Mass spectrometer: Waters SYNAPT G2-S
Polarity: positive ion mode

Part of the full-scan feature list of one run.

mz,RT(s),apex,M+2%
273.131,721,1.9e2,-
245.151,721,1.8e2,-
166.952,721,1.5e2,-
125.108,725,1.9e3,-
153.103,725,4.1e2,-
562.792,725,3.7e2,-
178.159,725,2.5e2,-
366.140,725,2.5e2,-
461.141,725,2.2e2,-
449.195,725,2.2e2,-
705.132,725,2.1e2,-
121.077,725,2.1e2,-
152.108,725,1.7e2,-
750.780,729,5.9e2,-
124.076,729,3.5e2,-
189.051,729,3.2e2,-
304.300,729,2.8e2,-
259.094,729,2.7e2,-
127.087,729,2.6e2,-
393.298,729,2.3e2,-
173.108,729,2.3e2,-
262.181,729,1.6e2,-
192.912,729,1.5e2,-
139.123,733,5.1e2,-
104.071,733,4.0e2,-
384.849,733,3.6e2,-
134.097,733,2.5e2,-
639.258,733,2.2e2,-
380.900,733,1.9e2,-
360.363,733,1.8e2,-
352.102,738,3.6e2,-
161.109,738,3.5e2,-
175.098,738,2.9e2,-
672.767,738,2.9e2,-
259.079,738,2.8e2,-
122.072,738,2.7e2,-
681.269,738,2.7e2,-
650.856,738,2.0e2,-
550.625,738,2.0e2,-
395.879,738,1.8e2,-
725.300,738,1.7e2,-
226.159,741,4.5e2,-
147.092,741,4.1e2,-
430.910,741,3.5e2,-
305.156,741,3.3e2,-
792.764,741,2.6e2,-
588.807,741,2.6e2,-
181.115,744,4.2e2,-
376.258,744,2.3e2,-
305.101,744,2.2e2,-
665.301,744,2.1e2,-
337.234,744,1.7e2,-
282.222,749,8.1e2,-
135.093,749,4.0e2,-
761.564,749,3.5e2,-
591.324,749,3.2e2,-
740.757,749,3.1e2,-
155.154,749,3.1e2,-
126.091,749,2.9e2,-
111.067,749,2.7e2,-
400.220,749,2.6e2,-
719.524,749,2.5e2,-
182.130,749,2.4e2,-
356.191,749,2.4e2,-
561.966,749,2.2e2,-
141.066,749,2.1e2,-
126.079,749,1.9e2,-
556.645,753,4.6e2,-
541.969,753,4.2e2,-
714.743,753,2.8e2,-
258.279,753,2.7e2,-
621.271,753,2.4e2,-
121.040,753,2.0e2,-
581.274,757,5.7e2,-
585.995,757,5.7e2,-
772.362,757,5.2e2,-
808.404,757,5.1e2,-
625.296,757,5.0e2,-
230.147,757,4.4e2,-
167.119,757,4.1e2,-
138.092,757,3.5e2,-
576.646,757,3.3e2,-
377.178,757,3.1e2,-
551.320,757,3.1e2,-
669.658,757,2.4e2,-
175.123,757,2.2e2,-
654.983,757,2.1e2,-
688.739,757,1.9e2,-
137.108,761,9.7e2,-
354.285,761,6.2e2,-
786.389,761,6.1e2,-
794.376,761,5.7e2,-
164.108,761,4.3e2,-
838.400,761,4.3e2,-
816.390,761,4.2e2,-
595.950,761,4.0e2,-
337.106,761,3.8e2,-
611.183,761,3.5e2,-
610.957,761,3.3e2,-
713.405,761,3.3e2,-
547.293,761,3.0e2,-
630.779,761,2.9e2,-
259.152,761,2.8e2,-
122.097,765,1.1e3,-
538.160,765,9.8e2,-
130.066,765,5.2e2,-
571.654,765,4.2e2,-
830.416,765,4.2e2,-
728.335,765,4.1e2,-
669.378,765,3.5e2,-
554.994,765,2.9e2,-
174.083,765,2.9e2,-
845.704,765,2.4e2,-
165.048,765,2.1e2,-
150.103,769,8.7e2,-
742.361,769,6.1e2,-
764.377,769,5.9e2,-
647.368,769,3.3e2,-
577.248,769,2.7e2,-
661.277,769,2.6e2,-
720.346,769,2.6e2,-
782.728,769,2.6e2,-
199.095,769,2.3e2,-
178.098,769,2.1e2,-
152.120,772,5.3e2,-
148.113,772,3.7e2,-
287.146,772,2.8e2,-
188.119,772,2.8e2,-
100.076,772,2.1e2,-
483.180,777,5.4e2,-
332.332,777,4.0e2,-
328.886,777,2.4e2,-
467.205,780,4.9e2,-
136.087,780,4.8e2,-
166.135,780,3.0e2,-
245.116,780,2.6e2,-
217.146,780,2.3e2,-
273.167,785,1.9e3,-
162.103,785,1.1e3,-
111.092,785,9.6e2,-
377.121,785,8.7e2,-
271.152,785,6.2e2,-
144.082,785,5.1e2,-
240.004,785,4.4e2,-
191.130,785,4.3e2,-
204.124,785,3.6e2,-
161.106,785,2.0e2,-
125.083,789,2.5e3,-
834.738,789,6.1e2,-
255.122,789,4.2e2,-
163.123,789,3.5e2,-
274.099,789,3.0e2,-
247.167,793,2.7e3,-
375.214,793,2.0e3,24
146.981,793,1.9e3,-
107.061,793,1.3e3,-
290.075,793,1.2e3,-
259.916,793,8.0e2,-
178.124,793,6.3e2,-
395.888,793,5.8e2,-
154.097,793,4.9e2,-
168.114,793,4.7e2,-
151.098,793,4.6e2,-
218.111,793,3.9e2,-
495.824,793,3.8e2,-
548.826,793,3.5e2,-
190.109,793,3.1e2,-
175.131,793,3.0e2,-
735.821,793,2.9e2,-
362.151,793,2.8e2,-
158.965,797,3.0e3,-
148.088,797,2.6e3,-
128.144,797,2.3e3,-
190.912,797,2.3e3,-
213.112,797,1.7e3,-
110.072,797,1.3e3,-
396.874,797,1.2e3,-
124.923,797,1.2e3,-
189.114,797,1.1e3,-
139.915,797,1.0e3,-
426.822,797,9.7e2,-
206.886,797,9.1e2,-
479.851,797,6.8e2,-
250.867,797,6.5e2,-
751.799,797,6.1e2,-
688.740,797,5.2e2,-
449.200,797,5.0e2,-
593.226,797,4.5e2,-
637.246,797,4.4e2,-
123.941,797,4.3e2,-
470.805,797,3.9e2,-
292.073,797,3.8e2,-
496.807,797,3.7e2,-
172.095,797,3.5e2,-
606.780,797,3.4e2,-
194.118,800,2.9e3,-
149.083,800,8.1e2,-
134.072,800,7.6e2,-
465.173,805,1.7e3,-
122.965,809,3.1e3,-
108.962,809,2.8e3,-
109.970,809,2.7e3,-
133.064,809,1.2e3,-
211.434,809,5.2e2,-
133.930,813,3.6e3,-
156.891,813,2.7e3,-
213.889,813,2.5e3,-
291.862,813,8.4e2,-
202.895,813,4.2e2,-
171.417,817,5.1e2,-
109.961,817,4.6e2,-
177.958,817,4.1e2,-
279.865,822,1.3e3,-
111.969,822,1.3e3,-
219.898,822,8.6e2,-
149.955,822,6.6e2,-
290.859,822,4.6e2,-
151.945,822,4.2e2,-
104.958,822,3.5e2,-
124.977,822,3.2e2,-
390.818,822,2.4e2,-
191.941,825,2.5e3,-
275.888,825,1.6e3,-
307.860,825,1.4e3,-
145.930,825,1.4e3,-
135.993,825,1.2e3,-
392.816,825,1.2e3,-
152.922,825,4.0e2,-
112.980,825,3.6e2,-
325.870,825,3.5e2,-
308.860,825,2.8e2,-
157.898,825,2.7e2,-
339.832,825,2.6e2,-
207.945,825,2.2e2,-
208.944,828,3.6e3,-
142.967,828,3.5e3,-
114.972,828,2.8e3,-
131.951,828,2.0e3,-
172.977,828,2.0e3,-
181.933,828,2.0e3,-
196.912,828,1.8e3,-
247.892,828,1.7e3,-
201.888,828,1.6e3,-
303.884,828,1.3e3,-
124.956,828,1.3e3,-
101.940,828,1.3e3,-
234.863,828,1.1e3,-
218.868,828,9.7e2,-
246.862,828,9.3e2,-
197.908,828,9.1e2,-
217.861,828,9.1e2,-
136.463,828,6.7e2,-
367.828,828,6.6e2,-
185.894,828,5.9e2,-
150.915,828,5.9e2,-
250.955,828,5.8e2,-
186.956,828,5.8e2,-
322.890,828,5.6e2,-
193.931,828,5.4e2,-
177.902,828,5.2e2,-
196.410,828,5.0e2,-
293.853,828,4.3e2,-
156.967,828,3.5e2,-
233.877,828,3.2e2,-
231.891,828,2.7e2,-
408.854,828,2.7e2,-
146.951,828,2.7e2,-
173.871,828,2.7e2,-
128.952,828,2.6e2,-
187.404,828,2.5e2,-
295.839,828,2.5e2,-
157.963,828,2.3e2,-
329.848,828,2.0e2,-
373.813,828,1.8e2,-
289.916,828,1.7e2,-
129.956,828,1.7e2,-
318.791,828,1.5e2,-
117.935,833,3.6e3,-
130.967,833,3.4e3,-
262.857,833,3.3e3,-
167.918,833,3.1e3,-
193.917,833,1.4e3,-
172.862,833,1.0e3,-
191.933,833,9.5e2,-
453.782,833,7.4e2,-
192.922,833,7.0e2,-
260.861,833,5.6e2,-
280.867,833,5.1e2,-
160.965,833,4.1e2,-
348.890,833,3.9e2,-
297.875,833,3.5e2,-
174.878,833,3.4e2,-
192.939,833,2.9e2,-
274.889,833,2.6e2,-
227.937,833,2.6e2,-
205.881,833,1.7e2,-
219.414,833,1.6e2,-
411.757,836,1.1e3,-
385.839,836,5.6e2,-
133.912,836,5.3e2,-
110.961,836,4.3e2,-
219.926,836,3.9e2,-
160.961,836,3.8e2,-
168.917,836,3.6e2,-
224.908,836,3.2e2,-
293.859,836,2.9e2,-
234.945,836,2.9e2,-
185.930,836,2.9e2,-
178.909,836,2.9e2,-
228.887,836,2.6e2,-
309.862,836,2.4e2,-
177.128,836,1.9e2,-
100.933,841,5.9e2,-
453.788,841,5.8e2,-
396.793,841,4.1e2,-
270.907,841,3.6e2,-
234.942,841,3.3e2,-
288.919,841,3.2e2,-
218.912,841,2.6e2,-
189.936,841,2.4e2,-
131.963,845,5.7e2,-
192.931,845,5.2e2,-
216.933,845,4.0e2,-
115.940,845,2.9e2,-
190.952,845,2.5e2,-
140.972,845,2.4e2,-
250.950,845,2.2e2,-
337.861,845,1.8e2,-
479.743,845,1.6e2,-
149.907,849,6.6e2,-
269.918,849,5.1e2,-
255.881,849,4.6e2,-
210.939,849,4.3e2,-
270.888,849,3.5e2,-
263.904,849,2.8e2,-
159.967,849,2.8e2,-
194.939,849,2.4e2,-
188.939,853,6.1e2,-
246.894,853,5.1e2,-
247.883,853,3.2e2,-
161.096,853,2.1e2,-
287.917,856,7.2e2,-
177.950,856,3.2e2,-
252.898,856,2.2e2,-
229.153,856,2.2e2,-
131.971,861,2.8e2,-
168.919,861,2.6e2,-
367.822,861,2.5e2,-
206.949,861,2.4e2,-
243.901,861,2.4e2,-
407.826,861,2.1e2,-
127.040,861,1.8e2,-
326.869,861,1.2e2,-
140.970,864,2.9e2,-
251.902,869,4.2e2,-
411.753,869,4.0e2,-
221.164,869,1.5e2,-
114.964,872,2.4e2,-
